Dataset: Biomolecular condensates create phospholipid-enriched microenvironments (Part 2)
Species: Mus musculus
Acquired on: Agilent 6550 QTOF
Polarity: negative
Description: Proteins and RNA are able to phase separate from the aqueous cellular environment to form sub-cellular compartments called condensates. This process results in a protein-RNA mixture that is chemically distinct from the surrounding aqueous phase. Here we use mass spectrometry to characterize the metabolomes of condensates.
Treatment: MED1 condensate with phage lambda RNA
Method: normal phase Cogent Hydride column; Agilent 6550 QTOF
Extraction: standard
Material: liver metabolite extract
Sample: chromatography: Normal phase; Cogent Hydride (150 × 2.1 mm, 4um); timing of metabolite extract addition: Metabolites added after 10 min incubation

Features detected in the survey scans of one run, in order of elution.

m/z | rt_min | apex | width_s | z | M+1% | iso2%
137.992 | 24.80 | 2.1e4 | 209 | - | - | -
289.279 | 24.82 | 2.5e4 | 16 | - | - | -
262.069 | 24.87 | 3.1e4 | 127 | - | - | -
289.270 | 25.01 | 2.5e4 | 7 | - | - | -
76.970 | 25.21 | 1.8e4 | 13 | - | - | -
345.939 | 25.23 | 2.0e4 | 12 | - | - | -
167.019 | 25.46 | 1.9e4 | 63 | - | - | -
120.977 | 25.59 | 1.5e4 | 41 | - | - | -
256.978 | 25.63 | 1.7e4 | 54 | - | - | -
152.007 | 25.64 | 2.4e4 | 161 | - | - | -
270.994 | 25.69 | 1.5e4 | 37 | - | - | -
166.982 | 25.99 | 1.1e4 | 18 | - | - | -
325.985 | 26.04 | 9.3e3 | 15 | - | - | -
163.988 | 26.06 | 2.5e4 | 60 | - | - | -
88.988 | 26.06 | 9.5e3 | 14 | - | - | -
335.048 | 26.07 | 3.3e4 | 61 | - | - | -
164.985 | 26.09 | 4.5e4 | 73 | - | - | -
193.017 | 26.09 | 1.9e4 | 30 | - | - | -
209.991 | 26.11 | 1.1e4 | 18 | - | - | -
178.004 | 26.12 | 2.2e4 | 45 | - | - | -
326.986 | 26.12 | 1.3e4 | 26 | - | - | -
210.988 | 26.14 | 1.2e4 | 22 | - | - | -
357.029 | 26.14 | 1.2e4 | 17 | - | - | -
254.994 | 26.14 | 1.1e4 | 18 | - | - | -
277.999 | 26.14 | 7.1e3 | 11 | - | - | -
165.985 | 26.14 | 6.7e3 | 10 | - | - | -
208.992 | 26.16 | 3.3e4 | 33 | - | - | -
207.995 | 26.16 | 2.2e4 | 30 | - | - | -
192.020 | 26.17 | 1.0e4 | 15 | - | - | -
206.999 | 26.17 | 7.7e3 | 14 | - | - | -
180.001 | 26.17 | 5.6e3 | 8 | - | - | -
627.138 | 26.19 | 1.8e4 | 14 | 1 | 31 | -
649.119 | 26.19 | 8.9e3 | 8 | - | - | -
298.007 | 26.19 | 8.4e3 | 11 | - | - | -
269.010 | 26.19 | 8.0e3 | 12 | - | - | -
252.003 | 26.20 | 2.7e4 | 24 | - | - | -
605.156 | 26.20 | 2.6e4 | 15 | 1 | 27 | -
341.011 | 26.20 | 1.9e4 | 19 | - | - | -
339.019 | 26.20 | 1.6e4 | 15 | - | - | -
225.004 | 26.20 | 1.1e4 | 17 | - | - | -
278.995 | 26.20 | 6.8e3 | 9 | - | - | -
405.095 | 26.20 | 6.6e3 | 5 | - | - | -
336.021 | 26.20 | 5.7e3 | 7 | - | - | -
252.999 | 26.22 | 3.3e4 | 27 | - | - | -
251.006 | 26.22 | 1.2e4 | 19 | - | - | -
253.999 | 26.22 | 1.1e4 | 17 | - | - | -
312.022 | 26.22 | 8.6e3 | 10 | - | - | -
133.010 | 26.22 | 8.3e3 | 9 | - | - | -
322.006 | 26.22 | 7.7e3 | 10 | - | - | -
235.041 | 26.22 | 7.2e3 | 4 | - | - | -
366.013 | 26.22 | 6.8e3 | 8 | - | - | -
323.003 | 26.22 | 6.5e3 | 10 | - | - | -
299.003 | 26.22 | 6.4e3 | 8 | - | - | -
338.022 | 26.22 | 6.0e3 | 9 | - | - | -
337.018 | 26.22 | 5.0e3 | 7 | - | - | -
296.009 | 26.24 | 3.3e4 | 24 | - | - | -
297.006 | 26.24 | 3.1e4 | 22 | - | - | -
355.028 | 26.24 | 1.7e4 | 14 | - | - | -
353.035 | 26.24 | 1.5e4 | 13 | - | - | -
182.965 | 26.24 | 9.9e3 | 16 | - | - | -
118.037 | 26.24 | 8.2e3 | 11 | - | - | -
288.034 | 26.24 | 7.0e3 | 5 | - | - | -
117.020 | 26.24 | 5.9e3 | 7 | - | - | -
321.008 | 26.24 | 5.9e3 | 5 | - | - | -
148.028 | 26.25 | 4.4e4 | 10 | - | - | -
304.053 | 26.25 | 2.6e4 | 8 | - | - | -
354.031 | 26.25 | 2.4e4 | 15 | - | - | -
309.028 | 26.25 | 2.1e4 | 18 | - | - | -
351.023 | 26.25 | 2.0e4 | 6 | - | - | -
295.012 | 26.25 | 1.9e4 | 20 | - | - | -
222.011 | 26.25 | 1.7e4 | 25 | - | - | -
259.049 | 26.25 | 1.4e4 | 7 | - | - | -
621.130 | 26.25 | 1.4e4 | 5 | - | - | -
238.037 | 26.25 | 1.3e4 | 10 | - | - | -
239.032 | 26.25 | 1.2e4 | 12 | - | - | -
643.112 | 26.25 | 1.2e4 | 5 | - | - | -
150.025 | 26.25 | 1.1e4 | 11 | - | - | -
373.005 | 26.25 | 8.1e3 | 6 | - | - | -
308.038 | 26.25 | 7.5e3 | 8 | - | - | -
303.056 | 26.25 | 7.4e3 | 5 | - | - | -
352.035 | 26.25 | 6.6e3 | 7 | - | - | -
190.038 | 26.25 | 6.3e3 | 7 | - | - | -
172.029 | 26.25 | 5.8e3 | 9 | - | - | -
294.017 | 26.25 | 5.6e3 | 8 | - | - | -
243.990 | 26.25 | 4.9e3 | 9 | - | - | -
289.031 | 26.25 | 4.6e3 | 4 | - | - | -
161.047 | 26.25 | 4.1e3 | 5 | - | - | -
131.014 | 26.27 | 4.5e4 | 11 | - | - | -
174.025 | 26.27 | 4.5e4 | 8 | - | - | -
175.021 | 26.27 | 4.3e4 | 9 | - | - | -
310.025 | 26.27 | 4.0e4 | 18 | - | - | -
311.022 | 26.27 | 3.8e4 | 16 | - | - | -
267.014 | 26.27 | 3.6e4 | 22 | 1 | 22 | -
130.017 | 26.27 | 3.5e4 | 11 | - | - | -
193.030 | 26.27 | 3.5e4 | 13 | - | - | -
223.007 | 26.27 | 2.5e4 | 33 | - | - | -
233.045 | 26.27 | 2.3e4 | 17 | - | - | -
173.027 | 26.27 | 2.1e4 | 10 | - | - | -
237.038 | 26.27 | 2.0e4 | 8 | - | - | -
163.041 | 26.27 | 1.9e4 | 13 | - | - | -
151.021 | 26.27 | 1.6e4 | 11 | - | - | -
162.044 | 26.27 | 1.5e4 | 11 | - | - | -
177.014 | 26.27 | 1.2e4 | 6 | - | - | -
129.021 | 26.27 | 1.1e4 | 10 | - | - | -
147.031 | 26.27 | 1.0e4 | 12 | - | - | -
231.052 | 26.27 | 9.7e3 | 7 | - | - | -
276.054 | 26.27 | 8.6e3 | 7 | - | - | -
277.051 | 26.27 | 8.4e3 | 7 | - | - | -
659.085 | 26.27 | 7.5e3 | 4 | - | - | -
207.046 | 26.27 | 6.6e3 | 5 | - | - | -
192.991 | 26.27 | 6.3e3 | 10 | - | - | -
189.036 | 26.27 | 5.7e3 | 5 | - | - | -
259.000 | 26.27 | 5.7e3 | 11 | - | - | -
280.044 | 26.27 | 5.4e3 | 4 | - | - | -
171.076 | 26.27 | 5.4e3 | 6 | - | - | -
206.049 | 26.27 | 5.4e3 | 4 | - | - | -
132.014 | 26.27 | 5.0e3 | 6 | - | - | -
144.033 | 26.27 | 5.0e3 | 5 | - | - | -
266.018 | 26.29 | 3.4e4 | 19 | - | - | -
192.034 | 26.29 | 2.8e4 | 11 | - | - | -
194.031 | 26.29 | 2.8e4 | 12 | - | - | -
195.027 | 26.29 | 2.7e4 | 10 | - | - | -
232.048 | 26.29 | 2.5e4 | 11 | - | - | -
42.002 | 26.29 | 2.5e4 | 32 | - | - | -
236.041 | 26.29 | 1.5e4 | 7 | - | - | -
191.035 | 26.29 | 1.2e4 | 10 | - | - | -
176.021 | 26.29 | 1.1e4 | 11 | - | - | -
388.979 | 26.29 | 1.1e4 | 4 | - | - | -
215.042 | 26.29 | 7.4e3 | 6 | - | - | -
107.019 | 26.29 | 5.6e3 | 5 | - | - | -
228.136 | 26.35 | 4.2e4 | 4 | - | - | -
436.978 | 26.35 | 1.9e4 | 7 | - | - | -
532.925 | 26.35 | 8.1e3 | 5 | - | - | -
630.902 | 26.35 | 7.7e3 | 4 | - | - | -
73.029 | 26.35 | 5.6e3 | 16 | - | - | -
452.921 | 26.37 | 4.3e4 | 4 | - | - | -
744.853 | 26.37 | 4.2e4 | 4 | - | - | -
404.951 | 26.37 | 3.7e4 | 15 | - | - | -
550.898 | 26.37 | 3.1e4 | 4 | - | - | -
648.874 | 26.37 | 2.9e4 | 4 | - | - | -
746.851 | 26.37 | 2.4e4 | 4 | - | - | -
61.017 | 26.37 | 1.9e4 | 61 | - | - | -
336.973 | 26.37 | 1.5e4 | 5 | - | - | -
238.995 | 26.37 | 1.4e4 | 6 | - | - | -
434.948 | 26.37 | 1.3e4 | 5 | - | - | -
142.976 | 26.37 | 1.2e4 | 6 | - | - | -
796.859 | 26.37 | 1.2e4 | 6 | - | - | -
894.836 | 26.37 | 8.1e3 | 4 | - | - | -
504.927 | 26.37 | 7.7e3 | 11 | - | - | -
171.007 | 26.37 | 6.8e3 | 6 | - | - | -
602.903 | 26.37 | 5.7e3 | 8 | - | - | -
700.881 | 26.37 | 5.5e3 | 9 | - | - | -
502.928 | 26.39 | 2.1e4 | 12 | - | - | -
600.905 | 26.39 | 1.5e4 | 12 | - | - | -
698.882 | 26.39 | 1.2e4 | 10 | - | - | -
176.999 | 26.42 | 7.8e3 | 8 | - | - | -
178.005 | 26.42 | 6.4e3 | 8 | - | - | -
42.002 | 26.44 | 2.4e4 | 135 | - | - | -
164.042 | 26.44 | 2.1e4 | 107 | - | - | -
179.001 | 26.44 | 1.4e4 | 44 | - | - | -
848.865 | 26.44 | 6.5e3 | 6 | - | - | -
405.955 | 26.44 | 5.1e3 | 7 | - | - | -
103.024 | 26.45 | 2.3e4 | 120 | - | - | -
44.997 | 26.45 | 1.3e4 | 34 | - | - | -
368.997 | 26.47 | 1.4e4 | 32 | - | - | -
164.986 | 26.47 | 1.1e4 | 45 | - | - | -
117.056 | 26.47 | 6.6e3 | 9 | - | - | -
486.955 | 26.47 | 6.0e3 | 8 | - | - | -
810.909 | 26.47 | 6.0e3 | 6 | - | - | -
832.890 | 26.47 | 5.2e3 | 6 | - | - | -
774.951 | 26.47 | 5.0e3 | 7 | - | - | -
458.989 | 26.47 | 4.4e3 | 5 | - | - | -
162.044 | 26.49 | 1.8e4 | 93 | - | - | -
734.997 | 26.49 | 1.5e4 | 18 | - | - | -
147.031 | 26.49 | 1.5e4 | 93 | - | - | -
343.055 | 26.49 | 1.1e4 | 27 | - | - | -
406.950 | 26.49 | 8.0e3 | 15 | - | - | -
177.055 | 26.49 | 7.2e3 | 16 | - | - | -
118.036 | 26.49 | 6.5e3 | 9 | - | - | -
408.993 | 26.49 | 5.7e3 | 15 | - | - | -
794.936 | 26.49 | 5.5e3 | 4 | - | - | -
196.987 | 26.49 | 4.3e3 | 6 | - | - | -
772.953 | 26.50 | 1.2e4 | 11 | - | - | -
163.989 | 26.50 | 7.3e3 | 14 | - | - | -
159.066 | 26.50 | 6.4e3 | 7 | - | - | -
115.040 | 26.50 | 6.2e3 | 8 | - | - | -
101.004 | 26.50 | 6.1e3 | 8 | - | - | -
172.989 | 26.50 | 5.2e3 | 7 | - | - | -
440.997 | 26.50 | 4.6e3 | 7 | - | - | -
426.985 | 26.50 | 4.5e3 | 6 | - | - | -
160.936 | 26.52 | 6.1e3 | 5 | - | - | -
756.980 | 26.52 | 6.0e3 | 8 | - | - | -
281.045 | 26.54 | 1.5e4 | 77 | - | - | -
153.015 | 26.54 | 1.1e4 | 6 | - | - | -
388.980 | 26.54 | 1.1e4 | 19 | - | - | -
368.001 | 26.54 | 9.2e3 | 22 | - | - | -
1035.992 | 26.54 | 7.2e3 | 12 | - | - | -
107.018 | 26.54 | 6.5e3 | 10 | - | - | -
206.050 | 26.54 | 6.4e3 | 11 | - | - | -
113.989 | 26.54 | 6.1e3 | 10 | - | - | -
